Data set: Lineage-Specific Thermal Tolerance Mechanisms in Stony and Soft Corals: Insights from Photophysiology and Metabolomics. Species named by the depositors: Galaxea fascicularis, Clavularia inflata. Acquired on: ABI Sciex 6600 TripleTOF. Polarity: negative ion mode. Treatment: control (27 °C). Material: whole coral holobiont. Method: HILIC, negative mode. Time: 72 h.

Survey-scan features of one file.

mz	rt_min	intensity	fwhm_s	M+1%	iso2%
540.911	5.93	3.5e4	4	13	-
728.877	5.93	2.5e4	4	19	-
662.907	5.93	2.3e4	4	59	-
580.904	5.93	2.3e4	4	-	-
646.874	5.93	2.2e4	4	-	-
768.871	5.93	1.4e4	3	37	-
834.844	5.93	1.3e4	3	-	-
283.028	5.93	1.2e4	14	13	-
916.841	5.93	1.1e4	4	-	-
589.926	5.93	8.1e3	5	-	-
536.946	5.93	7.5e3	4	-	-
553.000	5.93	6.4e3	3	-	-
642.910	5.93	6.4e3	3	-	-
956.838	5.93	5.3e3	3	-	-
287.977	5.93	5.2e3	4	-	-
874.837	5.93	5.1e3	3	-	-
792.832	5.93	5.1e3	3	-	-
1022.810	5.93	4.6e3	2	-	-
675.895	5.93	3.9e3	3	-	-
687.879	5.93	3.6e3	2	-	-
649.178	5.93	2.8e3	3	-	-
119.016	5.93	2.5e3	3	-	-
744.908	5.94	2.9e4	5	-	-
810.882	5.94	2.6e4	4	-	-
745.918	5.94	2.4e4	5	-	-
998.847	5.94	1.4e4	3	-	-
451.981	5.94	1.4e4	11	26	-
850.874	5.94	1.3e4	4	52	-
630.933	5.94	1.2e4	5	-	-
765.915	5.94	1.2e4	4	-	-
1014.879	5.94	1.1e4	9	-	-
724.912	5.94	9.2e3	5	-	-
683.909	5.94	9.0e3	4	-	-
569.931	5.94	8.0e3	4	-	-
757.900	5.94	7.9e3	4	-	-
859.895	5.94	6.6e3	4	-	-
365.030	5.94	6.5e3	12	-	-
245.997	5.94	5.3e3	6	-	-
654.901	5.94	4.9e3	5	-	-
871.883	5.94	4.4e3	3	-	-
